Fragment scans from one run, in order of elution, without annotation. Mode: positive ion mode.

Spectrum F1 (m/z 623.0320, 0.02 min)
269.9382, 4;
287.9483, 4;
289.9423, 7;
291.9402, 4;
331.9531, 11;
333.9489, 4;
351.9591, 9;
353.9537, 4;
373.9626, 4;
393.9703, 21;
395.9680, 5;
413.9755, 13;
415.9743, 14;
455.9866, 18;
457.9826, 6;
475.9932, 21;
477.9894, 37;
478.9879, 4;
540.0064, 100;
541.0082, 11;
558.0170, 33;
623.0332, 99

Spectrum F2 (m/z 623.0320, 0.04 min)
287.9460, 5;
289.9432, 5;
291.9383, 4;
329.9580, 4;
331.9530, 9;
351.9600, 8;
353.9543, 5;
393.9700, 18;
413.9760, 13;
415.9714, 11;
455.9861, 19;
457.9833, 6;
475.9916, 23;
477.9890, 37;
478.9879, 4;
540.0053, 100;
541.0082, 11;
558.0161, 34;
559.0203, 4;
623.0319, 99

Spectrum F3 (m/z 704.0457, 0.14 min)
242.0751, 4;
278.0915, 4;
397.3590, 5;
444.1421, 4;
445.2082, 5;
446.7097, 4;
581.9665, 4;
602.0241, 8;
622.0472, 4;
624.8066, 4;
644.0110, 100;
645.0201, 19

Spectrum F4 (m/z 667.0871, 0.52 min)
112.0530, 4;
120.9996, 4;
151.0828, 3;
152.0627, 4;
475.9904, 4;
477.9879, 5;
540.0062, 11;
558.0104, 4;
622.0328, 100;
622.9839, 5;
623.0306, 20;
642.2613, 4

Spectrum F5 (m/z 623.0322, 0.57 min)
289.9425, 7;
290.9283, 4;
331.9525, 10;
333.9489, 4;
351.9600, 7;
393.9710, 19;
413.9765, 12;
415.9718, 13;
455.9870, 16;
457.9840, 5;
475.9937, 19;
477.9903, 34;
478.9914, 5;
540.0059, 90;
541.0076, 11;
558.0157, 31;
623.0317, 100

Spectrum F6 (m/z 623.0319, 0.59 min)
287.9479, 4;
289.9422, 5;
291.9370, 4;
331.9543, 11;
351.9589, 8;
353.9555, 5;
393.9696, 20;
413.9761, 13;
415.9710, 14;
455.9866, 18;
457.9835, 7;
475.9927, 21;
477.9890, 39;
478.9890, 4;
540.0059, 100;
541.0079, 12;
558.0157, 31;
559.0239, 4;
623.0314, 98

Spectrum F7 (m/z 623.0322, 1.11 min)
125.9928, 4;
287.9490, 5;
289.9440, 6;
290.9279, 4;
329.9593, 4;
331.9544, 11;
351.9602, 9;
353.9542, 4;
393.9706, 20;
395.9650, 4;
413.9774, 12;
415.9725, 13;
455.9859, 18;
457.9831, 5;
475.9941, 23;
477.9891, 39;
478.9858, 4;
540.0062, 100;
541.0091, 12;
558.0162, 32;
559.0185, 4;
623.0313, 92

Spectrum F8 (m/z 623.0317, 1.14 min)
269.9365, 4;
289.9439, 7;
290.9270, 5;
291.9372, 4;
329.9574, 4;
331.9540, 12;
333.9488, 4;
351.9594, 8;
373.9633, 4;
393.9703, 19;
413.9771, 12;
415.9717, 15;
455.9873, 20;
457.9845, 7;
475.9929, 24;
477.9884, 37;
478.9874, 5;
540.0055, 100;
541.0082, 11;
558.0157, 34;
559.0153, 4;
623.0318, 89

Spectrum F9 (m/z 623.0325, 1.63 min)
269.9369, 4;
287.9478, 4;
289.9434, 6;
291.9378, 4;
331.9537, 12;
333.9479, 5;
351.9587, 8;
353.9549, 4;
373.9635, 5;
393.9705, 22;
413.9773, 13;
415.9731, 13;
455.9880, 19;
457.9848, 5;
475.9930, 22;
477.9889, 41;
478.9880, 5;
540.0056, 96;
541.0084, 11;
558.0171, 33;
559.0203, 5;
623.0316, 100

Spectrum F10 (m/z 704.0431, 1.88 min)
136.0634, 5;
200.9128, 4;
337.2065, 5;
418.8525, 5;
475.5650, 5;
492.9418, 4;
602.0224, 4;
622.0385, 11;
643.9442, 6;
644.0093, 100;
645.0117, 17

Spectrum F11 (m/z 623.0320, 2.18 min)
287.9482, 4;
289.9424, 6;
329.9596, 4;
331.9527, 10;
333.9511, 4;
351.9601, 8;
353.9545, 5;
393.9694, 20;
413.9769, 14;
415.9710, 13;
455.9879, 17;
457.9818, 7;
475.9936, 21;
477.9889, 39;
478.9859, 5;
540.0057, 98;
541.0106, 13;
558.0160, 34;
559.0227, 4;
623.0322, 100

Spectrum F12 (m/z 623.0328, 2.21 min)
289.9433, 6;
291.9403, 4;
331.9524, 10;
351.9589, 8;
353.9533, 5;
373.9634, 4;
391.9733, 4;
393.9709, 20;
395.9655, 4;
413.9753, 12;
415.9732, 13;
455.9877, 17;
457.9848, 6;
475.9935, 23;
477.9894, 36;
478.9884, 4;
540.0059, 94;
541.0096, 11;
558.0168, 35;
623.0319, 100

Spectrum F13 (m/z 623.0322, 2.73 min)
269.9366, 4;
289.9424, 6;
291.9387, 4;
331.9525, 10;
351.9603, 7;
353.9559, 4;
393.9699, 21;
413.9768, 12;
415.9726, 12;
455.9859, 18;
457.9835, 6;
475.9952, 20;
477.9880, 35;
478.9893, 4;
540.0060, 96;
541.0087, 12;
558.0162, 29;
559.0176, 5;
623.0318, 100

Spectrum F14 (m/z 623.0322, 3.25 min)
289.9439, 6;
329.9555, 4;
331.9534, 11;
333.9487, 4;
351.9618, 7;
353.9558, 4;
393.9697, 19;
395.9658, 5;
413.9753, 13;
415.9732, 12;
455.9864, 20;
457.9840, 5;
475.9918, 20;
477.9885, 37;
478.9869, 4;
540.0053, 96;
541.0071, 11;
558.0150, 28;
623.0321, 100

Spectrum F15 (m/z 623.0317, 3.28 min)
287.9460, 3;
289.9423, 6;
329.9566, 4;
331.9518, 10;
333.9464, 4;
351.9566, 7;
353.9548, 4;
373.9630, 3;
393.9699, 20;
413.9777, 10;
415.9707, 14;
455.9872, 14;
457.9822, 6;
475.9935, 19;
477.9887, 39;
478.9879, 4;
540.0061, 93;
541.0076, 11;
558.0159, 32;
559.0206, 4;
623.0330, 100

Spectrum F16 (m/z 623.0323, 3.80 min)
125.9924, 4;
269.9379, 4;
287.9475, 5;
289.9421, 7;
290.9274, 5;
329.9572, 4;
331.9546, 11;
351.9607, 9;
353.9554, 6;
393.9705, 23;
413.9772, 15;
415.9725, 15;
455.9860, 19;
457.9837, 6;
475.9931, 23;
477.9884, 40;
478.9826, 4;
540.0058, 100;
541.0091, 13;
558.0175, 35;
559.0196, 4;
623.0315, 100

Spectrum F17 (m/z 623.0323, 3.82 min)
287.9487, 4;
289.9426, 8;
290.9278, 4;
291.9398, 4;
331.9538, 11;
333.9476, 5;
351.9585, 9;
353.9589, 5;
373.9636, 5;
393.9694, 23;
413.9744, 15;
415.9726, 14;
455.9883, 20;
457.9855, 6;
475.9948, 23;
477.9891, 39;
478.9889, 5;
540.0059, 100;
541.0093, 13;
558.0164, 33;
559.0206, 4;
623.0327, 92

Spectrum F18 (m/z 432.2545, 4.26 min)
109.0394, 13;
125.0740, 14;
137.0727, 100;
139.0972, 5;
154.0893, 7;
177.1013, 5;
182.1311, 72;
202.1062, 6;
221.1642, 24;
222.1427, 7;
222.1660, 12;
226.1237, 5;
229.0506, 8;
231.1228, 5;
241.0775, 6;
248.0622, 5;
249.1580, 17;
256.9958, 8;
294.2212, 11;
341.1049, 6;
387.1905, 12;
432.2509, 60

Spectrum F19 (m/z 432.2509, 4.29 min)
109.0430, 11;
125.0723, 28;
129.1043, 9;
137.0718, 96;
138.0750, 11;
144.0635, 5;
182.1297, 100;
183.1367, 10;
221.1658, 36;
249.1569, 34;
250.1590, 6;
266.2179, 9;
267.1682, 9;
284.1223, 14;
285.1383, 6;
294.2169, 11;
304.9113, 5;
312.1841, 6;
369.1804, 5;
387.1930, 14;
388.1926, 8;
432.2501, 78

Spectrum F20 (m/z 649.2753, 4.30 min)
102.0567, 19;
120.0835, 8;
136.0782, 8;
172.0614, 22;
173.1293, 24;
199.0717, 23;
201.0573, 7;
201.1248, 10;
233.1478, 10;
241.0811, 7;
301.1055, 10;
311.0877, 20;
329.0971, 100;
330.0973, 18;
362.0996, 8;
388.1299, 24;
398.1198, 74;
399.1227, 18;
416.1323, 47;
417.1307, 16;
511.2065, 9;
630.2674, 8

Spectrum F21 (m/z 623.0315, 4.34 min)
269.9359, 4;
289.9417, 8;
290.9270, 5;
331.9537, 11;
333.9485, 4;
351.9584, 9;
353.9549, 5;
373.9615, 4;
393.9694, 19;
395.9666, 4;
413.9756, 13;
415.9714, 15;
455.9873, 17;
457.9818, 7;
475.9936, 20;
477.9894, 36;
478.9851, 4;
540.0056, 100;
541.0075, 11;
558.0153, 33;
559.0189, 4;
623.0312, 95

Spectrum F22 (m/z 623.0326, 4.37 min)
269.9383, 4;
289.9424, 7;
290.9271, 5;
291.9381, 5;
329.9556, 4;
331.9532, 12;
333.9480, 4;
351.9594, 9;
353.9537, 6;
373.9631, 3;
393.9687, 21;
413.9749, 14;
415.9698, 14;
455.9856, 19;
457.9820, 5;
475.9919, 20;
477.9887, 36;
478.9891, 6;
540.0042, 100;
541.0044, 12;
558.0154, 33;
623.0312, 91

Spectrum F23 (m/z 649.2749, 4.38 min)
102.0565, 38;
129.1034, 16;
172.0630, 14;
173.1304, 23;
181.0592, 19;
199.0719, 26;
200.0544, 11;
201.1213, 17;
202.1254, 11;
233.1470, 13;
311.0831, 23;
329.0957, 100;
330.0974, 17;
380.1083, 14;
388.1289, 17;
398.1182, 68;
399.1175, 26;
416.1291, 45;
417.1348, 12;
483.2140, 12;
511.2070, 13;
622.0288, 13

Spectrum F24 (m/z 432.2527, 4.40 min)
112.0768, 4;
125.0716, 19;
129.1044, 4;
137.0719, 100;
138.0753, 8;
155.0842, 4;
176.0022, 6;
182.1294, 80;
183.1310, 9;
198.1248, 4;
221.1672, 29;
222.1613, 3;
238.9878, 3;
249.1583, 31;
250.1633, 4;
266.2188, 8;
267.1691, 4;
284.1268, 5;
294.2185, 12;
387.1978, 12;
388.1967, 5;
432.2528, 66

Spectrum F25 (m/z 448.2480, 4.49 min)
118.0409, 5;
125.0743, 13;
137.0717, 100;
141.0325, 5;
153.0432, 5;
158.0506, 4;
164.9986, 5;
176.1372, 5;
188.0844, 4;
194.1283, 5;
216.0358, 5;
221.1387, 7;
221.1644, 30;
224.1650, 8;
231.1210, 5;
249.1575, 21;
284.0962, 6;
339.2262, 5;
387.1889, 19;
388.1822, 5;
389.2141, 5;
448.2426, 5

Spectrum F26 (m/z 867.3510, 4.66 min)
120.0786, 11;
129.1039, 8;
136.0767, 10;
213.0825, 9;
215.1419, 10;
226.1223, 14;
230.1137, 100;
231.1183, 12;
240.1326, 9;
328.1092, 17;
329.1826, 32;
330.1126, 12;
397.2137, 13;
413.2043, 13;
414.2144, 12;
426.0924, 38;
441.2002, 21;
511.1795, 15;
539.1785, 30;
540.1817, 9;
540.2723, 25;
638.2516, 39

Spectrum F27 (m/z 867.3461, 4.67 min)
115.0891, 12;
129.1012, 11;
229.1171, 11;
230.1124, 100;
231.1170, 17;
297.0477, 12;
301.1200, 10;
328.1135, 22;
329.1177, 11;
329.1849, 31;
330.1851, 13;
413.1980, 24;
426.0897, 44;
427.0863, 11;
441.1913, 31;
511.1773, 15;
512.2769, 12;
539.1744, 62;
540.1840, 11;
540.2636, 19;
638.2404, 26;
639.2470, 11

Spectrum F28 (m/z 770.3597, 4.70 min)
102.0579, 6;
120.0809, 5;
129.1031, 9;
133.0634, 7;
136.0753, 4;
143.1172, 5;
183.1510, 4;
186.0871, 5;
186.1257, 4;
213.0903, 6;
215.1428, 4;
230.1135, 100;
230.1547, 4;
231.1160, 9;
240.1440, 5;
329.0987, 29;
329.1839, 8;
330.1002, 6;
414.1862, 9;
442.1827, 21;
443.1849, 8;
541.2486, 7

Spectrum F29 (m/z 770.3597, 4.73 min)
102.0585, 4;
110.0736, 6;
120.0837, 6;
129.1027, 6;
130.0497, 5;
201.1259, 5;
213.0903, 11;
230.1131, 100;
231.1086, 4;
233.1334, 4;
235.1095, 4;
243.1403, 4;
284.1236, 6;
329.0970, 26;
329.1843, 4;
330.0934, 4;
412.1772, 4;
414.1844, 8;
442.1789, 29;
443.1867, 6;
541.2498, 4;
622.0250, 4

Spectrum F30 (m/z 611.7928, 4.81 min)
129.1056, 12;
141.1052, 18;
155.0807, 9;
159.0961, 7;
186.1233, 100;
187.1335, 7;
200.1404, 11;
214.1208, 21;
245.1085, 10;
253.1321, 7;
282.1768, 9;
284.1215, 21;
285.1313, 9;
307.0819, 7;
369.2068, 8;
397.2060, 30;
398.2079, 11;
463.5648, 7;
467.5729, 8;
496.2738, 21;
497.2640, 13;
593.2975, 7

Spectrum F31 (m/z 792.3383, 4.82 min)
120.0821, 17;
129.1015, 11;
136.0770, 11;
137.0798, 7;
185.0902, 8;
187.1046, 10;
187.1441, 9;
217.0913, 9;
227.1015, 7;
228.1335, 7;
229.1162, 8;
230.1151, 18;
232.1200, 8;
284.1314, 11;
427.1763, 7;
442.2178, 7;
483.2450, 7;
644.0084, 8;
659.1964, 7;
775.3093, 14;
790.2935, 10;
792.3436, 100

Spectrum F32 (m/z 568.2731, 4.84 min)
120.0857, 8;
155.0800, 16;
155.1207, 7;
169.0953, 11;
186.1240, 100;
187.1229, 11;
199.0696, 8;
200.1419, 18;
209.0951, 7;
213.1598, 7;
214.1196, 16;
215.1358, 9;
266.1521, 11;
284.1227, 27;
285.1317, 9;
298.1362, 10;
311.1674, 7;
352.1391, 8;
369.2199, 18;
384.2020, 8;
397.2058, 31;
496.2808, 19

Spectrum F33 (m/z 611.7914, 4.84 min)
105.0668, 7;
112.0522, 8;
127.0888, 11;
155.0780, 10;
169.1003, 31;
186.1245, 100;
187.1281, 10;
199.0695, 7;
200.1425, 9;
204.0883, 8;
214.1216, 27;
266.1486, 15;
282.1763, 11;
284.1222, 28;
369.2119, 14;
381.1787, 8;
396.2307, 9;
397.2093, 26;
398.2054, 8;
416.2106, 8;
496.2785, 9;
497.2354, 8

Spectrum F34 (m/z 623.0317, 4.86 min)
287.9454, 4;
289.9432, 6;
290.9260, 4;
329.9579, 5;
331.9536, 13;
351.9580, 8;
353.9558, 6;
373.9649, 4;
391.9709, 4;
393.9703, 23;
395.9640, 4;
413.9756, 15;
415.9709, 16;
455.9877, 20;
457.9812, 7;
475.9941, 24;
477.9883, 40;
478.9878, 6;
540.0060, 95;
541.0083, 13;
558.0170, 33;
623.0315, 100

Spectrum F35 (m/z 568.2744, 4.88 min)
127.0904, 6;
141.1042, 10;
155.0786, 10;
169.0998, 16;
186.1241, 100;
200.1401, 10;
214.1194, 22;
256.1349, 7;
266.1511, 6;
268.1689, 5;
284.1237, 51;
285.1194, 6;
311.1732, 9;
312.1554, 6;
329.1853, 5;
369.2110, 12;
397.2062, 27;
466.2274, 6;
468.2782, 6;
496.2784, 12;
497.2781, 8;
548.2776, 6

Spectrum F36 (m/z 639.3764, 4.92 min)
120.0838, 8;
129.1035, 7;
169.1345, 60;
170.1360, 14;
185.1631, 13;
197.1284, 100;
198.1305, 16;
199.1829, 16;
201.1229, 12;
213.1605, 10;
229.1204, 10;
244.1306, 7;
310.2115, 74;
311.2217, 14;
312.1561, 39;
313.1676, 9;
330.1585, 16;
395.2953, 14;
428.1461, 13;
542.2778, 16;
542.3170, 13;
552.3092, 7

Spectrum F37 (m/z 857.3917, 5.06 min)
101.0739, 12;
119.0422, 11;
120.0829, 29;
129.1014, 21;
136.0780, 17;
159.0890, 15;
187.0705, 14;
201.0866, 15;
213.0885, 18;
223.1041, 13;
229.1586, 11;
230.1115, 100;
256.1377, 13;
317.1508, 17;
329.1830, 11;
416.1282, 23;
501.2223, 14;
529.2150, 75;
530.2170, 22;
622.0377, 11;
628.2831, 55;
629.2771, 14

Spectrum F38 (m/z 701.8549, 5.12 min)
120.0817, 16;
129.1059, 12;
153.1036, 26;
197.1311, 15;
201.1073, 74;
211.1446, 15;
219.1498, 11;
229.1010, 100;
230.1015, 26;
231.0952, 17;
279.0840, 16;
301.0742, 19;
328.1740, 43;
329.1768, 20;
360.1633, 10;
371.1431, 10;
475.2293, 15;
476.2373, 12;
606.2798, 17;
622.0308, 13;
644.0066, 46;
698.3637, 43

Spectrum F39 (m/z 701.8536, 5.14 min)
136.0734, 8;
153.1003, 21;
157.0888, 9;
171.1507, 8;
201.1066, 66;
202.1068, 19;
203.0961, 9;
203.1248, 7;
229.1001, 100;
230.1136, 24;
244.1349, 12;
259.0816, 8;
301.0797, 12;
301.1658, 9;
328.1677, 38;
339.1807, 10;
378.1901, 8;
475.2393, 12;
641.3210, 7;
644.0104, 69;
698.3652, 22;
699.3188, 7

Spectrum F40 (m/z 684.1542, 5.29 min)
129.1034, 6;
136.0781, 4;
169.1340, 13;
171.0863, 2;
171.1165, 3;
189.1241, 5;
197.1275, 4;
197.1697, 2;
198.1280, 3;
201.1229, 3;
227.0943, 3;
227.1825, 3;
231.0991, 12;
232.0944, 3;
284.1503, 4;
367.1881, 2;
379.2282, 3;
385.2352, 3;
435.1555, 2;
553.3638, 3;
622.0302, 100;
623.0384, 12

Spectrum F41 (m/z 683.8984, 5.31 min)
129.1040, 7;
169.1335, 6;
173.1246, 3;
185.1684, 3;
186.1232, 3;
189.1230, 5;
197.1313, 9;
227.1761, 3;
231.0970, 26;
253.1233, 3;
284.1252, 6;
284.1602, 6;
314.2090, 3;
354.1675, 5;
364.1444, 3;
369.2423, 3;
407.1982, 3;
445.2552, 4;
510.3150, 5;
583.3903, 3;
622.0298, 100;
623.0286, 14

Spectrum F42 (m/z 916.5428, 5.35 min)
120.0831, 100;
136.0795, 65;
141.0743, 42;
173.1295, 45;
185.1625, 44;
201.1278, 55;
204.0923, 89;
212.1156, 42;
213.1543, 41;
229.1214, 54;
230.1139, 45;
261.1288, 51;
264.1350, 46;
284.1623, 61;
314.1333, 44;
350.1428, 50;
376.1648, 53;
442.1908, 44;
445.2634, 50;
532.7322, 43;
644.0214, 65;
653.2798, 54

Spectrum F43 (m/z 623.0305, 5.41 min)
269.9373, 5;
287.9473, 6;
289.9433, 7;
291.9384, 5;
329.9574, 4;
331.9533, 13;
333.9489, 4;
351.9597, 9;
353.9539, 5;
393.9719, 23;
413.9759, 16;
415.9704, 13;
455.9866, 21;
457.9814, 7;
475.9921, 23;
477.9886, 41;
478.9871, 6;
540.0050, 100;
541.0084, 13;
558.0151, 32;
559.0167, 5;
623.0331, 94

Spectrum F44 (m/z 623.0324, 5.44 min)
204.9747, 4;
269.9373, 4;
287.9493, 4;
289.9431, 7;
290.9286, 4;
329.9590, 4;
331.9539, 10;
351.9600, 9;
353.9549, 6;
393.9707, 22;
395.9696, 4;
413.9753, 15;
415.9709, 15;
455.9874, 21;
457.9847, 5;
475.9937, 22;
477.9888, 35;
478.9849, 5;
540.0062, 99;
541.0073, 11;
558.0171, 34;
623.0325, 100

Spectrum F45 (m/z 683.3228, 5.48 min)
133.0280, 4;
136.0742, 6;
154.1600, 4;
156.0750, 4;
159.0917, 4;
170.0915, 5;
183.1494, 4;
213.1023, 4;
217.0851, 3;
231.0966, 43;
232.1021, 4;
284.1254, 3;
326.1657, 4;
327.1786, 4;
351.2382, 4;
354.1677, 5;
422.1575, 3;
441.0611, 3;
540.0081, 10;
577.1439, 3;
622.0276, 100;
623.0323, 21

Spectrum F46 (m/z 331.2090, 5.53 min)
98.9935, 8;
111.0713, 6;
123.1187, 6;
127.0424, 6;
133.1026, 8;
157.1381, 5;
164.0475, 5;
177.0870, 5;
184.1242, 5;
204.9479, 4;
208.0286, 5;
210.2252, 6;
231.0825, 5;
233.1970, 5;
250.0325, 5;
262.1166, 5;
269.2104, 5;
273.1725, 6;
294.1886, 5;
329.1997, 12;
331.2066, 100

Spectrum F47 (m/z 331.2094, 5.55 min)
96.9989, 8;
109.0695, 6;
140.0819, 5;
149.0602, 7;
158.1080, 5;
159.0977, 5;
172.1250, 5;
181.9746, 5;
214.1245, 5;
217.9864, 6;
228.9810, 5;
232.9786, 6;
256.9853, 6;
285.0867, 6;
291.1496, 5;
329.1915, 16;
331.2093, 100

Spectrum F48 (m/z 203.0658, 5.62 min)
110.0639, 4;
133.0774, 4;
156.0648, 5;
164.0493, 4;
169.0754, 5;
170.0777, 8;
176.9621, 4;
184.1360, 4;
188.0412, 11;
189.0431, 5;
190.0395, 4;
195.0912, 4;
203.0645, 100

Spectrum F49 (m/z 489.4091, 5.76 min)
95.0928, 4;
96.0905, 6;
96.9969, 5;
130.0903, 8;
157.1345, 5;
173.0499, 5;
173.1312, 5;
177.1044, 5;
190.1427, 6;
229.1578, 7;
230.0850, 5;
256.0422, 4;
324.1415, 6;
335.0267, 5;
339.2707, 5;
350.2180, 5;
357.0670, 6;
426.3424, 11;
444.3513, 100;
445.3478, 25;
446.3413, 4;
489.4069, 38

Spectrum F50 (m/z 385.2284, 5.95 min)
134.0709, 37;
145.1055, 41;
148.1223, 40;
202.1027, 100;
212.9730, 39;
217.0689, 36;
282.2593, 36;
312.0816, 37;
317.0995, 36;
383.1632, 39;
383.2242, 38

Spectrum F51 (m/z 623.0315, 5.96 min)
125.9932, 4;
204.9739, 4;
287.9484, 4;
289.9426, 6;
290.9280, 5;
291.9373, 5;
331.9534, 11;
333.9519, 5;
351.9585, 8;
353.9556, 4;
393.9698, 23;
413.9755, 13;
415.9714, 11;
455.9855, 20;
457.9818, 6;
475.9923, 23;
477.9877, 41;
478.9905, 4;
540.0046, 100;
541.0079, 13;
558.0159, 33;
623.0308, 90

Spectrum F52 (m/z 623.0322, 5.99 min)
269.9367, 4;
287.9493, 5;
289.9427, 8;
290.9289, 4;
331.9525, 10;
351.9580, 8;
353.9578, 5;
373.9656, 5;
393.9705, 24;
413.9760, 16;
415.9728, 14;
416.9596, 4;
455.9855, 23;
457.9838, 6;
475.9951, 23;
477.9881, 41;
478.9924, 4;
540.0066, 97;
541.0096, 12;
558.0159, 34;
559.0210, 5;
623.0317, 100

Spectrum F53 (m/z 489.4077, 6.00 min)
103.1250, 4;
123.1128, 2;
125.0715, 2;
125.1086, 3;
128.0759, 2;
166.0874, 2;
184.1535, 2;
197.1213, 2;
202.1122, 2;
232.9978, 4;
246.9991, 2;
255.1260, 2;
303.1737, 2;
307.0779, 2;
313.0989, 3;
352.2443, 2;
358.9062, 2;
426.3368, 9;
444.3489, 100;
445.3510, 30;
446.3570, 13;
489.4061, 37

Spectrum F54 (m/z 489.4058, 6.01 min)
103.1232, 4;
121.1035, 3;
163.0903, 2;
166.0860, 2;
178.1927, 2;
185.0935, 2;
237.9656, 2;
254.0730, 2;
260.9492, 2;
273.1885, 2;
301.7006, 2;
312.8553, 2;
369.2801, 3;
416.2627, 2;
426.3413, 8;
428.3372, 2;
442.3477, 3;
444.3492, 100;
445.2780, 4;
445.3552, 26;
446.3529, 6;
489.4071, 29

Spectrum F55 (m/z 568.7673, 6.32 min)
127.0880, 15;
141.1051, 15;
155.0805, 10;
169.1005, 14;
173.1310, 8;
186.1240, 100;
187.1247, 18;
201.1214, 37;
214.1198, 23;
226.1244, 9;
231.0969, 31;
239.1567, 8;
266.1487, 13;
284.1257, 60;
285.1211, 14;
312.1541, 23;
313.1629, 10;
369.2097, 19;
383.2377, 8;
397.2049, 29;
398.2091, 15;
496.2618, 11

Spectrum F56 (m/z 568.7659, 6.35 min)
141.1019, 42;
169.0964, 35;
183.1156, 27;
186.1231, 100;
187.1257, 31;
201.1244, 33;
203.1321, 10;
214.1208, 21;
231.1002, 40;
266.1477, 18;
284.1249, 68;
285.1334, 19;
300.1594, 12;
312.1540, 32;
313.1640, 16;
330.1656, 23;
369.2140, 25;
397.2072, 59;
429.2329, 12;
468.2827, 11;
496.2773, 14;
497.2268, 11

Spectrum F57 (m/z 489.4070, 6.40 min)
95.0842, 1;
97.1034, 1;
103.0602, 1;
109.0705, 1;
112.0778, 2;
187.0760, 1;
232.9901, 1;
268.1041, 1;
352.2660, 1;
369.2794, 2;
426.3349, 5;
427.3441, 2;
442.3398, 1;
444.2845, 2;
444.3479, 100;
445.3537, 31;
446.3488, 7;
447.3753, 2;
489.4108, 34

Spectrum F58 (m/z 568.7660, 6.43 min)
127.0876, 9;
141.1011, 8;
155.0798, 9;
169.0990, 9;
186.1245, 100;
201.1236, 33;
214.1210, 22;
231.0983, 19;
256.1287, 5;
266.1483, 16;
284.1237, 65;
285.1251, 7;
312.1552, 34;
313.1563, 9;
330.1646, 8;
369.2103, 19;
397.2076, 42;
398.2166, 8;
428.1426, 7;
429.2308, 9;
468.2815, 6;
496.2741, 9

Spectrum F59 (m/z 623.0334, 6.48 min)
125.9939, 4;
287.9464, 4;
289.9430, 5;
291.9381, 4;
329.9562, 4;
331.9556, 13;
333.9506, 5;
351.9605, 8;
353.9535, 4;
373.9657, 4;
393.9705, 21;
413.9763, 15;
415.9721, 15;
455.9875, 16;
457.9837, 6;
475.9943, 22;
477.9889, 36;
478.9886, 4;
540.0058, 100;
541.0089, 14;
558.0171, 31;
623.0324, 89

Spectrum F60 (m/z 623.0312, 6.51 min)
269.9367, 6;
287.9463, 5;
289.9441, 7;
290.9276, 5;
331.9544, 12;
333.9500, 5;
351.9589, 9;
353.9557, 4;
373.9635, 5;
393.9704, 26;
395.9687, 5;
413.9742, 15;
415.9707, 15;
455.9864, 16;
457.9795, 6;
475.9908, 25;
477.9879, 43;
478.9860, 5;
540.0057, 100;
541.0071, 12;
558.0164, 36;
623.0325, 94

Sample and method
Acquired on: maXis
Sample: run type: blank; method: C18 reversed phase, ESI positive, maXis Q-TOF
Dataset: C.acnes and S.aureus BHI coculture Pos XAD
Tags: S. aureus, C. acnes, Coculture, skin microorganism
